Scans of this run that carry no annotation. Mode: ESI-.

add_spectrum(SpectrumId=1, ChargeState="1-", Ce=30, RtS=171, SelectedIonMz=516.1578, mz=[407.453, 296.353, 215.093, 213.152, 210.155, 118.883, 115.951, 61.988], intensity=[22, 20, 21, 33, 19, 26, 21, 100])

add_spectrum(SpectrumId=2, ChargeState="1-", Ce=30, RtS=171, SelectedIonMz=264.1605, mz=[264.160, 238.054, 204.160], intensity=[100, 4, 4])

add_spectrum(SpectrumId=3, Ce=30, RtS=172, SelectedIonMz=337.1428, mz=[274.090, 182.181], intensity=[100, 93])

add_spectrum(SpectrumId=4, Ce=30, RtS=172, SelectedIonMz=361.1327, mz=[361.135, 301.166, 285.135, 217.072, 59.014], intensity=[1, 100, 1, 1, 55])

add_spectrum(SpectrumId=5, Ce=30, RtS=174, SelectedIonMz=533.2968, mz=[454.846, 237.178, 207.902, 198.913, 112.841, 59.014], intensity=[77, 71, 67, 76, 69, 100])

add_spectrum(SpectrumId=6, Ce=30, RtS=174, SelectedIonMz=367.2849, mz=[367.283, 286.987, 101.008, 59.014], intensity=[100, 58, 56, 70])

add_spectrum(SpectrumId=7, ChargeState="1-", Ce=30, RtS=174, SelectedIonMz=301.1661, mz=[301.166, 285.135, 218.074, 217.072, 59.014], intensity=[100, 5, 1, 10, 1])

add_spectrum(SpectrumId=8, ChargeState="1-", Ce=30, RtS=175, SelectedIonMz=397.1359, mz=[225.008, 59.014, 54.072], intensity=[100, 7, 6])

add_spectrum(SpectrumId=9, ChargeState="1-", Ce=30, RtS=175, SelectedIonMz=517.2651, mz=[435.152, 271.031, 230.073, 215.093, 187.949, 61.988, 59.014, 59.000], intensity=[100, 40, 39, 91, 38, 100, 84, 35])

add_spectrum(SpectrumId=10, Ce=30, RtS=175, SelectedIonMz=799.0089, mz=[277.753, 261.179, 210.760], intensity=[87, 100, 99])

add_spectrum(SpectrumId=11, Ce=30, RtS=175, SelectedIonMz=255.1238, mz=[255.126, 87.008], intensity=[93, 100])

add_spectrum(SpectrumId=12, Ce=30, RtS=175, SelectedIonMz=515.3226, mz=[454.058, 441.371, 295.155, 293.071, 225.008, 213.150, 159.115, 151.081, 61.989, 59.014], intensity=[31, 58, 33, 55, 56, 100, 59, 36, 91, 83])

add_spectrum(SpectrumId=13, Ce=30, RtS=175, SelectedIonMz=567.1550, mz=[493.312, 492.310, 481.296, 394.937, 268.236, 267.271, 267.233, 267.196, 224.069, 112.985], intensity=[29, 40, 2, 2, 38, 2, 100, 3, 11, 11])

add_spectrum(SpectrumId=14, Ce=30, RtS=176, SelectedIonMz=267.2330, mz=[267.233, 209.360, 77.952, 60.468, 60.464], intensity=[100, 4, 5, 4, 4])

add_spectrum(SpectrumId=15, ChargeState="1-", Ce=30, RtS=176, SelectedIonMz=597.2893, mz=[589.304, 495.974, 485.282, 383.403], intensity=[77, 100, 75, 85])

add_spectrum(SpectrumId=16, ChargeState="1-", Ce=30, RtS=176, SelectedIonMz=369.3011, mz=[177.333, 90.855, 65.274, 59.966, 59.014], intensity=[57, 68, 49, 59, 100])

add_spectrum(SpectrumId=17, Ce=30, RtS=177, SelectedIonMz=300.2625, mz=[300.262, 285.135, 217.072, 81.937, 59.014], intensity=[12, 66, 100, 3, 8])

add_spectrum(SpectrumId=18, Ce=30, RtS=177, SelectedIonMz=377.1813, mz=[304.172, 103.024, 75.009, 59.014], intensity=[44, 40, 100, 89])

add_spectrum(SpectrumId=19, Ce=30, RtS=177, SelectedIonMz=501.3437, mz=[452.226, 375.973, 305.248, 210.074, 199.171, 199.135, 199.098, 155.107, 113.061, 59.014], intensity=[35, 38, 94, 40, 75, 41, 70, 58, 39, 100])

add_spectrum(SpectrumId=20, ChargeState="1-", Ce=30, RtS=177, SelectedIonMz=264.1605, mz=[264.160, 147.831, 82.805, 80.897, 73.858, 73.253], intensity=[100, 3, 3, 3, 4, 3])

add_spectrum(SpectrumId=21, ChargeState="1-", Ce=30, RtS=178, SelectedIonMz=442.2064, mz=[442.208, 145.066, 121.030, 59.014], intensity=[100, 5, 9, 7])

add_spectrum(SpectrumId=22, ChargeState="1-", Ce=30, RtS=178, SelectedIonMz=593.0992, mz=[293.253, 197.766, 188.630, 178.585, 84.518, 69.837], intensity=[94, 77, 82, 78, 100, 82])

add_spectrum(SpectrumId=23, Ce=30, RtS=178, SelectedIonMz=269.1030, mz=[228.232, 225.223, 139.077, 72.993], intensity=[40, 100, 48, 55])

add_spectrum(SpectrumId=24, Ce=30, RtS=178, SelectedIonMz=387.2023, mz=[387.205, 327.146, 143.071, 59.065, 59.014], intensity=[54, 22, 27, 23, 100])

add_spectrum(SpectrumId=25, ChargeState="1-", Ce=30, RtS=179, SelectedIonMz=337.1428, mz=[140.469, 122.513, 85.777, 58.599], intensity=[88, 89, 100, 87])

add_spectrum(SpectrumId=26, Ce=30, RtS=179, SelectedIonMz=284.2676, mz=[284.267, 182.846, 59.014], intensity=[100, 10, 14])

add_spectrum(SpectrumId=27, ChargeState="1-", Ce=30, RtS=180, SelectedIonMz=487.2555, mz=[396.266, 202.947, 197.812, 153.202, 87.009, 62.050, 59.014], intensity=[44, 46, 44, 51, 85, 47, 100])

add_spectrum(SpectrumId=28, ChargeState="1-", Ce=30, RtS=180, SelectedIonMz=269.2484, mz=[269.250, 225.222], intensity=[100, 55])

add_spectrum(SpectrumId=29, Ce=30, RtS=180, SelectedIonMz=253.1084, mz=[209.155, 165.544, 60.627, 50.819, 50.083], intensity=[100, 20, 21, 19, 19])

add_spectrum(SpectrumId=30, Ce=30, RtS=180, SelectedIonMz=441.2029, mz=[441.204, 397.303, 384.134, 59.014], intensity=[100, 3, 2, 2])

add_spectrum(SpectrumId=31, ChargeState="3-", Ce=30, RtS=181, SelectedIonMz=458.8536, mz=[333.072, 286.974, 285.975, 198.818, 196.165], intensity=[46, 67, 100, 50, 65])

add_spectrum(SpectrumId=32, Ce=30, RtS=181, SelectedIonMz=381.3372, mz=[381.343, 315.979, 104.033, 59.014], intensity=[100, 10, 8, 46])

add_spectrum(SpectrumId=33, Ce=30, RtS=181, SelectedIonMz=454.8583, mz=[117.111, 86.960, 78.919, 61.988, 59.014], intensity=[23, 23, 100, 23, 39])

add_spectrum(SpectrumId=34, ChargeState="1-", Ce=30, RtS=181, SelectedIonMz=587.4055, mz=[536.110, 513.371, 288.292, 75.922], intensity=[7, 20, 100, 5])

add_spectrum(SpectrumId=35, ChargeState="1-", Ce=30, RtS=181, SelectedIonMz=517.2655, mz=[97.066, 77.073, 61.988, 59.014], intensity=[76, 50, 77, 100])

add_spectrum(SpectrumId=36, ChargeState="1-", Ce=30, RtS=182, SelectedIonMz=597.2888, mz=[118.523, 67.487], intensity=[100, 87])

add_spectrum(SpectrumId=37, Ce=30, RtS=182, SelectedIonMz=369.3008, mz=[369.304, 351.289, 156.916, 87.009, 59.014], intensity=[100, 19, 11, 17, 18])

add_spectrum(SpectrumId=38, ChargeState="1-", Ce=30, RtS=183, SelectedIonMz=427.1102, mz=[367.087, 202.127, 104.084, 79.044, 59.014], intensity=[66, 13, 13, 14, 100])

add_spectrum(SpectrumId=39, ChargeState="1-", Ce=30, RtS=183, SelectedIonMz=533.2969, mz=[474.896, 298.514, 167.481, 142.932, 112.647, 84.691, 80.460, 64.642, 63.541, 59.014], intensity=[73, 75, 70, 69, 77, 79, 74, 71, 77, 100])

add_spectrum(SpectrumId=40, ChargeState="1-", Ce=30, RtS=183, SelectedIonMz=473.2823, mz=[473.283, 143.071, 87.009, 59.014], intensity=[100, 1, 1, 3])

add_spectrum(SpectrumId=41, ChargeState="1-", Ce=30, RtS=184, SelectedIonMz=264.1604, mz=[264.161, 163.133, 63.977, 61.925, 60.940], intensity=[100, 5, 4, 3, 4])

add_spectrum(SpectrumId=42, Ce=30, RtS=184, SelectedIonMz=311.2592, mz=[311.261, 116.903, 87.009], intensity=[100, 18, 19])

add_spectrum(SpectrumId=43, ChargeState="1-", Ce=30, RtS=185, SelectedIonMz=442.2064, mz=[442.207, 133.709, 117.462, 101.268, 73.685, 63.218], intensity=[100, 4, 5, 5, 4, 5])

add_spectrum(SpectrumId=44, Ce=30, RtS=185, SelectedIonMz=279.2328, mz=[279.233, 153.880, 105.402], intensity=[100, 10, 9])

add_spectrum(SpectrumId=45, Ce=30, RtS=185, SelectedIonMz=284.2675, mz=[284.268, 144.252, 115.251, 104.615, 98.699, 69.694, 59.014, 57.476], intensity=[100, 9, 7, 9, 10, 8, 10, 8])

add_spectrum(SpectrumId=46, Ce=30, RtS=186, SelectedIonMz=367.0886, mz=[367.088, 278.822, 58.015], intensity=[100, 17, 18])

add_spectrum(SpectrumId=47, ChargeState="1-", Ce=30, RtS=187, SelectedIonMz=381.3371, mz=[381.341, 159.085, 136.995, 105.895, 91.022, 53.929], intensity=[100, 12, 6, 7, 6, 6])

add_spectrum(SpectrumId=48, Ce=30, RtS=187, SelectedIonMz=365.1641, mz=[213.914, 150.989, 65.959, 54.949], intensity=[10, 100, 11, 14])

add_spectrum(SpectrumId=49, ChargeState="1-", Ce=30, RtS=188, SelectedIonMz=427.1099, mz=[367.088, 283.227, 59.014], intensity=[100, 10, 95])

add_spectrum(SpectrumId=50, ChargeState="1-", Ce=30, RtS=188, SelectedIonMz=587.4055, mz=[513.373, 458.289, 432.671, 288.293, 213.025], intensity=[15, 12, 13, 100, 12])

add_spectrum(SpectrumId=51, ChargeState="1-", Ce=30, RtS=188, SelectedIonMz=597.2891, mz=[470.804, 443.723, 273.019, 177.952, 110.003, 92.087], intensity=[81, 80, 69, 100, 74, 82])

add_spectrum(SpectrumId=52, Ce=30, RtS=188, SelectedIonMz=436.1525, mz=[436.153, 420.120, 233.752, 178.797, 123.105, 121.030, 61.988, 59.014], intensity=[100, 6, 3, 4, 3, 14, 5, 32])

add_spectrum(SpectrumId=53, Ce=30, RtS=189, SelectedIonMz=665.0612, mz=[267.234, 258.928, 181.993, 160.982, 115.040, 101.025], intensity=[28, 14, 13, 14, 100, 30])

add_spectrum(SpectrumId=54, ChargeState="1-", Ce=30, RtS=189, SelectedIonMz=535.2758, mz=[374.839, 293.870, 254.260, 99.045, 59.014], intensity=[62, 57, 59, 58, 100])

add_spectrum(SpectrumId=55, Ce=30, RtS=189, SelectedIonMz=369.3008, mz=[369.303, 97.907, 59.014, 54.912], intensity=[100, 10, 20, 10])

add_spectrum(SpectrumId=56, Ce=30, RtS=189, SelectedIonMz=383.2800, mz=[383.278, 242.575, 147.446, 89.366, 66.736, 52.017], intensity=[100, 30, 29, 39, 36, 33])

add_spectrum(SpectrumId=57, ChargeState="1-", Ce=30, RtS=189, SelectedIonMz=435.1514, mz=[435.152, 419.121, 351.058, 59.014, 57.034], intensity=[100, 5, 3, 41, 2])

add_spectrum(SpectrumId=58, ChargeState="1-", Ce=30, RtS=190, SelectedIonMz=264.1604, mz=[264.161, 171.176, 134.399, 87.506], intensity=[100, 8, 7, 6])

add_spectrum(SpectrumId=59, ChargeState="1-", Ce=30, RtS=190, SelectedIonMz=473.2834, mz=[473.283, 407.833, 92.994, 87.009, 59.014], intensity=[100, 5, 4, 8, 21])

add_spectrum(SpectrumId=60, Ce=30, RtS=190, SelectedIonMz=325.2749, mz=[325.279, 159.764, 140.815, 115.358, 89.455, 53.263], intensity=[100, 21, 22, 22, 19, 20])

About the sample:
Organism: Caenorhabditis elegans
Acquired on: Thermo Orbitrap ID-X Tribrid
Study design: Lipidomics of C. elegans comparing wild type, osm-8 null mutants and osm-8; ptr-23 double mutants grown under isotonic conditions. The study asks how skin-expressed osm-8 and ptr-23 alter lysosomal lipids such as BMP.
Sample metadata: material: whole worms (day 1 adults); genotype: osm-8(dr170) ptr-23(dr180) double mutant; medium: NGM plates with OP50, 51 mM NaCl; time: day 1 adult; method: negative mode lipidomics, C18
Title: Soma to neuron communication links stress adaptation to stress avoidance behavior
